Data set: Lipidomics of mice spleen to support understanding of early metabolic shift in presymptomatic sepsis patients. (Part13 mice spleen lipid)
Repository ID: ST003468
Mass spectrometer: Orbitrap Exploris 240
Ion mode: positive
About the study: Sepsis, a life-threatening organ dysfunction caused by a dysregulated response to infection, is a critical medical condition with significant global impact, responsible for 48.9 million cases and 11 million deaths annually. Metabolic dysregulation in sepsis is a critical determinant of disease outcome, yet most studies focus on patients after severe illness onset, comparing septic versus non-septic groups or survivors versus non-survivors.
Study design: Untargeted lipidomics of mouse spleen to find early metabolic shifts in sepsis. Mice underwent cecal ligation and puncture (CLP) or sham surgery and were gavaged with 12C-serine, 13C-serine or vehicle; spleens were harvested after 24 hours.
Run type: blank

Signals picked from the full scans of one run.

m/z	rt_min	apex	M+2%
623.804	19.77	1.0e5	-
735.536	19.77	5.4e4	-
743.546	19.78	1.0e5	-
607.959	19.78	6.3e4	-
631.393	19.78	5.1e4	-
603.453	19.78	4.8e4	-
413.885	19.78	4.7e4	-
369.429	19.78	4.7e4	-
1021.701	19.78	4.7e4	-
836.622	19.79	7.7e4	-
549.918	19.79	6.9e4	-
717.522	19.79	5.8e4	-
755.553	19.80	5.6e4	-
760.550	19.81	1.1e5	-
624.138	19.81	9.0e4	-
784.574	19.81	6.2e4	-
492.884	19.81	5.9e4	-
794.585	19.81	4.7e4	-
394.353	19.83	1.2e5	-
554.427	19.83	6.8e4	-
953.581	19.83	6.2e4	-
573.359	19.83	6.0e4	-
262.050	19.83	5.5e4	-
695.521	19.84	6.1e4	-
895.665	19.84	5.5e4	-
703.509	19.84	5.1e4	-
516.374	19.84	5.1e4	-
861.632	19.84	5.0e4	-
658.477	19.84	4.8e4	-
601.375	19.84	4.8e4	-
300.202	19.84	4.8e4	-
748.543	19.85	1.3e5	-
875.986	19.85	9.3e4	-
965.714	19.85	8.6e4	-
772.569	19.85	8.1e4	-
914.347	19.85	7.7e4	-
757.556	19.85	7.6e4	-
848.628	19.85	7.4e4	-
792.572	19.85	5.7e4	-
838.615	19.85	5.5e4	-
875.318	19.86	5.3e4	-
556.860	19.86	4.7e4	-
905.660	19.87	6.0e4	-
800.716	19.87	5.0e4	-
898.668	19.88	1.0e5	-
820.602	19.88	8.0e4	-
311.930	19.88	6.3e4	-
220.039	19.88	6.3e4	-
692.510	19.88	5.7e4	-
466.374	19.88	5.4e4	-
206.894	19.88	5.4e4	-
914.013	19.88	5.1e4	-
229.109	19.89	9.0e4	-
852.625	19.89	7.7e4	-
665.460	19.89	5.1e4	-
684.203	19.89	4.8e4	-
862.624	19.90	5.7e4	-
981.597	19.90	5.5e4	-
251.185	19.90	4.9e4	-
782.582	19.91	9.0e4	-
801.588	19.91	8.7e4	-
837.291	19.91	8.5e4	-
758.223	19.91	7.5e4	-
703.507	19.91	6.4e4	-
699.514	19.91	6.2e4	-
1076.763	19.91	5.7e4	-
387.214	19.91	4.9e4	-
731.536	19.92	1.4e5	-
767.562	19.92	1.0e5	-
775.565	19.92	8.8e4	-
808.592	19.92	8.6e4	-
1043.773	19.92	6.4e4	-
835.617	19.92	6.0e4	-
482.369	19.92	4.8e4	-
788.681	19.94	5.1e4	-
786.909	19.94	4.8e4	-
740.883	19.95	7.6e4	-
806.593	19.95	6.3e4	-
956.709	19.95	5.9e4	-
952.703	19.95	5.7e4	-
1091.743	19.95	5.5e4	-
232.092	19.95	4.7e4	-
890.653	19.96	6.0e4	-
639.659	19.96	5.8e4	-
1010.747	19.96	5.8e4	-
830.610	19.96	5.6e4	-
833.508	19.96	5.6e4	-
740.555	19.97	1.2e5	-
666.001	19.97	9.3e4	-
741.546	19.97	9.2e4	-
753.563	19.97	8.1e4	-
1188.377	19.97	6.8e4	-
972.720	19.97	6.1e4	-
757.554	19.97	5.2e4	-
652.411	19.97	5.0e4	-
611.628	19.97	4.9e4	-
767.064	19.98	6.1e4	-
832.607	19.98	5.8e4	-
719.537	19.98	5.4e4	-
237.083	19.98	5.0e4	-
369.429	19.98	4.8e4	-
868.647	19.99	1.2e5	-
732.447	19.99	6.5e4	-
499.815	19.99	5.4e4	-
992.071	19.99	4.7e4	-
770.565	20.00	6.2e4	-
717.523	20.00	6.0e4	-
422.882	20.00	4.8e4	-
755.553	20.01	6.4e4	-
991.735	20.01	6.2e4	-
691.506	20.01	6.2e4	-
379.917	20.01	5.3e4	-
876.641	20.02	7.8e4	-
779.582	20.02	7.3e4	-
821.602	20.02	5.6e4	-
515.891	20.02	5.4e4	-
497.424	20.02	5.4e4	-
818.100	20.02	5.3e4	-
430.389	20.02	4.8e4	-
1130.335	20.03	6.9e4	-
705.520	20.03	6.5e4	-
786.577	20.03	5.6e4	-
675.508	20.03	5.4e4	-
769.898	20.05	6.5e4	-
587.868	20.05	6.1e4	-
855.970	20.06	6.4e4	-
578.939	20.06	5.4e4	-
579.362	20.06	4.8e4	-
890.651	20.07	6.4e4	-
823.102	20.07	6.3e4	-
806.596	20.07	6.0e4	-
673.414	20.07	5.1e4	-
573.440	20.07	4.8e4	-
718.532	20.08	7.2e4	-
491.309	20.08	6.7e4	-
1091.743	20.08	6.2e4	-
529.414	20.08	5.6e4	-
786.701	20.08	5.2e4	-
624.847	20.09	5.9e4	-
500.379	20.09	5.6e4	-
876.319	20.09	5.0e4	-
789.577	20.10	9.7e4	-
835.617	20.10	7.1e4	-
876.636	20.10	6.8e4	-
585.109	20.10	6.5e4	-
834.615	20.10	5.9e4	-
551.345	20.10	4.8e4	-
848.629	20.11	7.2e4	-
894.662	20.11	6.8e4	-
658.477	20.11	5.9e4	-
780.572	20.11	5.2e4	-
279.179	20.11	5.1e4	-
305.157	20.11	4.7e4	-
762.561	20.12	8.6e4	-
832.608	20.12	7.2e4	-
682.515	20.12	7.1e4	-
1100.814	20.12	5.0e4	-
819.596	20.13	7.8e4	-
760.056	20.13	6.8e4	-
909.555	20.13	5.8e4	-
778.584	20.14	1.0e5	-
642.479	20.14	9.1e4	-
723.582	20.14	5.9e4	-
770.063	20.14	5.9e4	-
521.830	20.14	5.8e4	-
684.203	20.14	5.3e4	-
469.295	20.14	5.1e4	-
797.585	20.14	5.0e4	-
601.472	20.14	4.9e4	-
820.601	20.15	8.4e4	-
753.219	20.15	5.9e4	-
793.581	20.15	5.5e4	-
807.591	20.17	8.6e4	-
746.561	20.17	8.5e4	-
847.619	20.17	7.9e4	-
300.202	20.17	6.5e4	-
817.609	20.18	1.1e5	-
673.494	20.18	6.7e4	-
983.715	20.18	5.2e4	-
206.894	20.18	4.8e4	-
825.606	20.19	6.6e4	-
541.451	20.19	5.4e4	-
1129.835	20.19	5.0e4	-
803.590	20.20	1.0e5	-
933.694	20.20	9.6e4	-
758.222	20.20	7.6e4	-
953.581	20.20	6.8e4	-
786.909	20.20	5.1e4	-
891.649	20.21	5.5e4	-
573.854	20.21	5.4e4	-
614.449	20.21	5.2e4	-
787.076	20.21	4.9e4	-
760.229	20.22	1.0e5	-
714.527	20.22	7.8e4	-
663.166	20.23	7.2e4	-
895.334	20.24	7.1e4	-
788.685	20.24	5.5e4	-
734.527	20.24	5.4e4	-
692.837	20.24	5.3e4	-
573.440	20.24	5.1e4	-
643.819	20.24	5.1e4	-
298.347	20.25	6.4e4	-
800.716	20.25	5.7e4	-
513.322	20.26	8.6e4	-
653.408	20.26	6.3e4	-
808.593	20.26	5.3e4	-
453.344	20.26	5.3e4	-
728.535	20.26	5.1e4	-
229.180	20.26	4.7e4	-
780.571	20.28	9.7e4	-
628.464	20.28	7.3e4	-
695.521	20.28	6.3e4	-
379.917	20.28	6.2e4	-
789.245	20.28	6.1e4	-
934.029	20.28	6.0e4	-
659.480	20.28	5.5e4	-
855.971	20.29	7.2e4	-
762.820	20.29	6.6e4	-
535.335	20.29	6.5e4	-
587.868	20.29	6.1e4	-
920.558	20.29	5.0e4	-
739.886	20.30	9.9e4	-
914.680	20.30	9.6e4	-
911.667	20.30	8.0e4	-
279.159	20.30	6.6e4	-
832.605	20.30	5.9e4	-
402.358	20.30	5.8e4	-
1071.792	20.31	7.6e4	-
834.616	20.31	7.1e4	-
759.672	20.31	6.6e4	-
1101.813	20.31	5.9e4	-
568.348	20.31	5.8e4	-
833.607	20.32	8.2e4	-
609.881	20.32	6.3e4	-
469.295	20.32	6.0e4	-
1048.803	20.32	5.2e4	-
259.916	20.32	4.8e4	-
705.519	20.32	4.7e4	-
226.180	20.32	4.6e4	-
798.926	20.33	6.7e4	-
956.708	20.33	6.6e4	-
818.277	20.33	6.0e4	-
474.380	20.33	4.9e4	-
491.309	20.33	4.9e4	-
775.689	20.34	5.3e4	-
387.214	20.34	5.2e4	-
953.042	20.34	5.1e4	-
856.637	20.35	8.7e4	-
513.322	20.35	6.9e4	-
700.520	20.35	6.5e4	-
850.626	20.35	5.7e4	-
767.562	20.36	9.2e4	-
585.443	20.36	7.0e4	-
735.537	20.36	6.2e4	-
763.564	20.36	5.4e4	-
760.548	20.37	7.7e4	-
554.427	20.37	6.9e4	-
1063.785	20.37	6.5e4	-
792.571	20.37	5.5e4	-
413.885	20.37	4.7e4	-
267.003	20.37	4.6e4	-
776.573	20.39	1.0e5	-
753.560	20.39	9.5e4	-
636.981	20.39	8.0e4	-
784.573	20.39	6.7e4	-
972.390	20.39	5.4e4	-
699.514	20.39	5.1e4	-
251.000	20.39	5.1e4	-
232.092	20.39	5.0e4	-
691.507	20.40	6.4e4	-
779.579	20.41	8.4e4	-
772.568	20.41	8.2e4	-
835.618	20.41	7.9e4	-
639.659	20.41	6.0e4	-
1008.729	20.41	5.6e4	-
787.243	20.41	5.3e4	-
747.883	20.41	4.7e4	-
726.531	20.42	7.5e4	-
1014.751	20.42	6.0e4	-
849.630	20.42	5.2e4	-
745.455	20.42	5.1e4	-
759.900	20.43	1.1e5	-
573.359	20.43	5.3e4	-
406.389	20.43	4.9e4	-
285.154	20.44	7.3e4	-
584.358	20.44	6.0e4	-
775.688	20.44	5.4e4	-
755.553	20.44	5.2e4	-
997.607	20.44	5.0e4	-
788.578	20.45	9.4e4	-
864.636	20.45	7.0e4	-
825.603	20.45	6.1e4	-
578.939	20.45	5.7e4	-
742.674	20.45	5.4e4	-
1091.744	20.45	5.3e4	-
1048.803	20.45	5.0e4	-
485.388	20.45	5.0e4	-
819.599	20.45	4.8e4	-
237.083	20.45	4.7e4	-
243.942	20.46	2.0e5	-
1101.315	20.46	7.6e4	-
705.521	20.46	6.2e4	-
767.229	20.46	5.3e4	-
710.519	20.46	5.0e4	-
836.624	20.47	1.0e5	-
895.333	20.47	8.2e4	-
757.556	20.47	8.2e4	-
1072.294	20.47	7.2e4	-
674.505	20.47	6.3e4	-
491.309	20.47	5.8e4	-
785.577	20.47	5.0e4	-
665.460	20.48	5.4e4	-
798.263	20.49	1.3e5	-
232.897	20.49	8.3e4	-
806.594	20.49	6.9e4	-
557.348	20.49	6.8e4	-
1080.793	20.49	5.6e4	-
617.385	20.49	4.7e4	-
956.210	20.51	1.0e5	-
759.672	20.51	7.2e4	-
413.266	20.51	7.1e4	-
820.602	20.51	6.3e4	-
205.086	20.51	5.7e4	-
529.415	20.51	5.1e4	-
815.596	20.52	7.5e4	-
746.561	20.52	6.9e4	-
914.347	20.52	6.8e4	-
972.720	20.52	6.7e4	-
587.868	20.52	6.5e4	-
795.581	20.52	6.2e4	-
762.820	20.52	5.5e4	-
595.372	20.52	5.4e4	-
789.078	20.52	4.8e4	-
927.689	20.53	8.3e4	-
578.437	20.53	7.8e4	-
981.597	20.53	7.6e4	-
534.283	20.53	6.6e4	-
834.615	20.53	6.5e4	-
559.425	20.53	6.1e4	-
768.060	20.53	6.0e4	-
804.088	20.53	5.5e4	-
661.495	20.54	6.8e4	-
911.665	20.54	6.2e4	-
658.478	20.54	6.0e4	-
425.364	20.54	5.8e4	-
284.910	20.54	4.9e4	-
719.534	20.55	8.9e4	-
895.334	20.55	7.5e4	-
1076.764	20.55	6.5e4	-
262.050	20.55	5.3e4	-
601.472	20.55	5.1e4	-
569.435	20.56	1.0e5	-
757.555	20.56	8.7e4	-
494.441	20.56	7.5e4	-
821.603	20.56	7.5e4	-
726.533	20.56	7.4e4	-
784.575	20.56	6.5e4	-
800.716	20.56	5.8e4	-
379.917	20.56	5.2e4	-
731.036	20.56	5.1e4	-
267.003	20.56	5.0e4	-
624.236	20.56	4.9e4	-
631.393	20.56	4.8e4	-
245.100	20.57	1.5e5	-
779.248	20.57	1.0e5	-
830.612	20.57	5.3e4	-
251.000	20.57	5.1e4	-
551.345	20.57	5.0e4	-
430.389	20.57	4.9e4	-
791.589	20.58	1.1e5	-
687.507	20.58	9.7e4	-
1013.749	20.58	9.4e4	-
1042.771	20.58	8.6e4	-
543.842	20.58	7.5e4	-
796.582	20.58	6.6e4	-
705.519	20.58	5.1e4	-
659.480	20.59	6.8e4	-
772.568	20.59	6.4e4	-
786.576	20.59	6.3e4	-
798.925	20.59	6.1e4	-
477.302	20.59	5.7e4	-
952.700	20.59	5.4e4	-
491.374	20.59	5.2e4	-
304.896	20.59	4.7e4	-
701.409	20.60	5.8e4	-
914.679	20.60	5.4e4	-
745.880	20.60	5.4e4	-
305.157	20.60	5.0e4	-
728.535	20.62	8.4e4	-
717.440	20.62	7.4e4	-
741.545	20.62	6.6e4	-
573.359	20.62	5.3e4	-
757.648	20.62	5.2e4	-
300.202	20.62	5.1e4	-
745.548	20.63	9.4e4	-
879.643	20.63	7.5e4	-
437.875	20.63	7.1e4	-
682.514	20.63	6.6e4	-
571.429	20.63	6.1e4	-
684.203	20.63	5.7e4	-
